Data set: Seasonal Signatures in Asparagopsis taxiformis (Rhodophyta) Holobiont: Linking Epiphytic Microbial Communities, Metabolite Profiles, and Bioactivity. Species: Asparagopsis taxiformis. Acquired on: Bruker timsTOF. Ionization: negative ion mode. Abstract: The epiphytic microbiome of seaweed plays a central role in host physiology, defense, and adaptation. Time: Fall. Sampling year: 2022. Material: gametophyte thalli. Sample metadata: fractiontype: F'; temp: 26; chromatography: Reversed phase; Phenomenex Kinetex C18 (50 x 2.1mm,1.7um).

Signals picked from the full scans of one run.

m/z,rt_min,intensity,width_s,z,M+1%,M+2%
420.7154,5.79,1.7e3,18,-,-,-
670.6044,5.79,1.6e3,8,-,-,-
560.6517,5.79,1.6e3,12,-,-,-
160.9222,5.79,1.1e3,16,-,-,-
624.4983,5.82,5.5e3,9,-,-,-
628.6960,5.82,5.5e3,11,-,-,-
622.5002,5.82,4.8e3,7,-,-,-
626.4964,5.82,4.4e3,9,-,-,-
522.7811,5.82,4.1e3,5,-,-,-
392.7453,5.82,4.0e3,7,-,-,-
630.6933,5.82,3.6e3,11,-,-,-
386.7508,5.82,3.3e3,9,-,-,-
626.6979,5.82,3.2e3,11,-,-,-
936.3346,5.82,2.5e3,7,-,-,-
242.8307,5.82,2.1e3,20,-,-,-
436.7358,5.82,2.1e3,12,-,-,-
668.4941,5.82,2.0e3,14,-,-,-
424.6729,5.82,2.0e3,7,-,-,-
594.6729,5.82,1.8e3,7,-,-,-
600.5943,5.82,1.6e3,9,-,-,-
686.5027,5.82,1.6e3,9,-,-,-
422.6741,5.85,5.8e3,36,-,-,-
616.5928,5.85,5.8e3,11,-,-,-
614.5948,5.85,4.9e3,10,-,-,-
664.4954,5.85,4.0e3,14,-,-,-
618.5914,5.85,3.7e3,21,-,-,-
494.6422,5.85,3.6e3,19,-,-,-
666.4940,5.85,3.5e3,14,-,-,-
928.3434,5.85,3.5e3,9,-,-,-
103.0038,5.85,2.9e3,59,-,-,-
612.5962,5.85,2.2e3,13,-,-,-
246.8261,5.85,2.0e3,14,-,-,-
606.5903,5.85,2.0e3,32,-,-,-
384.7410,5.85,1.7e3,7,-,-,-
244.8283,5.88,3.2e3,24,-,-,-
365.0913,5.88,2.6e3,8,-,-,-
586.5707,5.88,1.8e3,10,-,-,-
588.5683,5.88,1.8e3,6,-,-,-
518.7464,5.90,1.5e3,12,-,-,-
578.5953,5.92,5.6e3,7,-,-,-
580.5941,5.92,4.9e3,7,-,-,-
342.8476,5.92,4.0e3,6,-,-,-
576.5963,5.92,3.2e3,9,-,-,-
440.7445,5.92,2.8e3,10,-,-,-
418.7600,5.92,2.4e3,7,-,-,-
420.7585,5.92,2.2e3,8,-,-,-
520.7439,5.92,2.2e3,11,-,-,-
374.7106,5.92,1.4e3,20,-,-,-
328.8804,5.92,1.3e3,17,-,-,-
642.6075,5.94,4.6e3,7,-,-,-
500.7479,5.94,2.9e3,28,-,-,-
442.7431,5.94,2.9e3,16,-,-,-
582.5910,5.94,2.6e3,10,-,-,-
411.0392,5.94,2.4e3,9,-,-,-
276.9377,5.94,2.1e3,5,-,-,-
348.7372,5.94,1.9e3,5,-,-,-
440.6634,5.94,1.8e3,5,-,-,-
136.8777,5.94,1.5e3,13,-,-,-
329.1150,5.96,5.0e3,10,-,-,-
584.7241,5.96,3.9e3,5,-,-,-
652.5965,5.96,3.6e3,10,-,-,-
580.7287,5.96,3.5e3,7,-,-,-
409.0406,5.96,2.8e3,9,-,-,-
346.7384,5.96,2.4e3,6,-,-,-
522.7394,5.96,2.1e3,12,-,-,-
362.7526,5.96,1.9e3,17,-,-,-
570.6763,5.96,1.6e3,10,-,-,-
536.6704,5.96,1.6e3,7,-,-,-
654.5928,5.96,1.5e3,9,-,-,-
546.6718,5.96,1.4e3,6,-,-,-
360.7548,5.98,2.5e3,12,-,-,-
696.5869,5.98,1.7e3,9,-,-,-
548.6692,5.98,1.6e3,7,-,-,-
572.6743,5.98,1.6e3,7,-,-,-
568.6914,5.98,1.3e3,9,-,-,-
552.6779,6.00,2.8e3,25,-,-,-
614.7079,6.00,2.0e3,12,-,-,-
562.6336,6.00,1.9e3,6,-,-,-
472.7520,6.00,1.7e3,6,-,-,-
568.6758,6.00,1.6e3,12,-,-,-
474.7490,6.00,1.5e3,14,-,-,-
470.7536,6.00,1.1e3,6,-,-,-
421.1614,6.02,2.9e3,5,-,-,-
492.6445,6.02,2.0e3,17,-,-,-
558.6720,6.02,1.6e3,33,-,-,-
416.7622,6.02,1.4e3,18,-,-,-
714.5285,6.05,5.6e3,16,-,-,-
171.1390,6.05,5.4e3,9,-,-,-
712.5303,6.05,4.2e3,18,-,-,-
716.5254,6.05,4.1e3,16,-,-,-
255.1605,6.05,3.4e3,6,-,-,-
670.6257,6.05,2.2e3,19,-,-,-
636.5974,6.05,2.2e3,13,-,-,-
668.6290,6.05,2.2e3,32,-,-,-
550.6795,6.05,1.9e3,9,-,-,-
620.5893,6.05,1.9e3,42,-,-,-
730.5243,6.05,1.5e3,8,-,-,-
476.7458,6.05,1.4e3,12,-,-,-
660.6560,6.07,4.8e3,8,-,-,-
658.6577,6.07,4.4e3,8,-,-,-
594.7255,6.07,2.6e3,6,-,-,-
662.6537,6.07,2.5e3,12,-,-,-
672.6238,6.07,1.9e3,22,-,-,-
710.5305,6.07,1.8e3,15,-,-,-
666.6298,6.07,1.4e3,28,-,-,-
528.7422,6.10,5.0e3,10,-,-,-
526.7445,6.10,4.8e3,10,-,-,-
756.5364,6.10,2.9e3,14,-,-,-
754.5410,6.10,2.2e3,20,-,-,-
634.5976,6.10,1.9e3,15,-,-,-
428.7429,6.10,1.7e3,15,-,-,-
606.5754,6.10,1.4e3,13,-,-,-
642.4908,6.13,4.3e3,9,-,-,-
498.7501,6.13,3.6e3,10,-,-,-
640.5118,6.13,1.8e3,9,-,-,-
684.5054,6.16,5.2e3,13,-,-,-
415.1514,6.16,5.1e3,8,-,-,-
686.5025,6.16,4.6e3,11,-,-,-
524.6686,6.16,4.5e3,15,-,-,-
682.5076,6.16,2.9e3,19,-,-,-
206.9302,6.16,2.9e3,7,-,-,-
568.5070,6.16,2.6e3,7,-,-,-
576.4994,6.16,2.6e3,7,-,-,-
688.5008,6.16,1.9e3,13,-,-,-
526.6657,6.16,1.9e3,13,-,-,-
758.5226,6.16,1.9e3,13,-,-,-
666.5810,6.16,1.7e3,18,-,-,-
238.7543,6.16,1.5e3,16,-,-,-
700.4975,6.19,5.9e3,9,-,-,-
282.9574,6.19,5.8e3,9,-,-,-
280.9591,6.19,4.7e3,11,-,-,-
694.5030,6.19,4.5e3,9,-,-,-
414.7681,6.19,4.1e3,9,-,-,-
702.4948,6.19,2.8e3,11,-,-,-
796.5896,6.19,2.7e3,9,-,-,-
496.8293,6.19,2.2e3,7,-,-,-
652.6142,6.19,1.8e3,20,-,-,-
240.7520,6.19,1.6e3,16,-,-,-
516.6964,6.22,5.9e3,9,-,-,-
604.5958,6.22,5.5e3,10,-,-,-
366.7294,6.22,5.4e3,7,-,-,-
206.1556,6.22,5.2e3,9,-,-,-
364.7319,6.22,4.8e3,7,-,-,-
506.6603,6.22,4.2e3,14,-,-,-
320.8262,6.22,4.0e3,7,-,-,-
141.0171,6.22,4.0e3,27,-,-,-
442.7636,6.22,3.9e3,9,-,-,-
414.6835,6.22,3.9e3,29,-,-,-
730.5426,6.22,3.8e3,9,-,-,-
436.7709,6.22,3.7e3,9,-,-,-
408.7753,6.22,3.5e3,7,-,-,-
798.5854,6.22,3.5e3,9,-,-,-
720.5067,6.22,2.9e3,9,-,-,-
114.9343,6.22,2.6e3,18,-,-,-
412.6854,6.22,2.3e3,18,-,-,-
144.9649,6.22,1.9e3,186,-,-,-
612.6195,6.22,1.6e3,16,-,-,-
236.9058,6.22,1.5e3,9,-,-,-
660.6606,6.22,1.4e3,10,-,-,-
542.6638,6.22,1.3e3,9,-,-,-
760.5173,6.22,1.3e3,9,-,-,-
618.4925,6.25,6.1e3,10,-,-,-
244.8283,6.25,4.9e3,9,-,-,-
728.5442,6.25,4.4e3,10,-,-,-
542.6946,6.25,4.2e3,8,-,-,-
726.5456,6.25,3.5e3,10,-,-,-
242.8304,6.25,3.0e3,7,-,-,-
766.4406,6.25,2.9e3,17,-,-,-
616.4939,6.25,2.8e3,9,-,-,-
718.5095,6.25,2.7e3,14,-,-,-
246.8264,6.25,2.5e3,8,-,-,-
672.5198,6.25,1.7e3,12,-,-,-
722.5036,6.25,1.7e3,20,-,-,-
630.5900,6.28,5.8e3,17,-,-,-
642.6439,6.28,5.7e3,5,-,-,-
292.1924,6.28,5.3e3,5,-,-,-
636.5859,6.28,5.1e3,7,-,-,-
648.6380,6.28,4.8e3,5,-,-,-
562.7179,6.28,4.6e3,5,-,-,-
566.7149,6.28,4.4e3,5,-,-,-
642.5590,6.28,3.4e3,11,-,-,-
598.5815,6.28,3.0e3,15,-,-,-
644.5582,6.28,2.8e3,8,-,-,-
762.4439,6.28,2.3e3,8,-,-,-
386.9278,6.28,2.1e3,7,-,-,-
277.1453,6.28,2.0e3,12,-,-,-
640.6484,6.28,1.5e3,8,-,-,-
542.7316,6.30,5.6e3,8,-,-,-
636.4986,6.30,4.7e3,8,-,-,-
544.7295,6.30,4.3e3,9,-,-,-
508.6593,6.30,4.2e3,13,-,-,-
632.7420,6.30,4.1e3,11,-,-,-
540.7337,6.30,3.9e3,9,-,-,-
634.5014,6.30,3.4e3,9,-,-,-
494.6735,6.30,3.4e3,36,-,-,-
620.6598,6.30,3.4e3,20,-,-,-
638.4990,6.30,3.3e3,8,-,-,-
630.7442,6.30,3.0e3,10,-,-,-
626.6535,6.30,3.0e3,20,-,-,-
634.7401,6.30,2.9e3,12,-,-,-
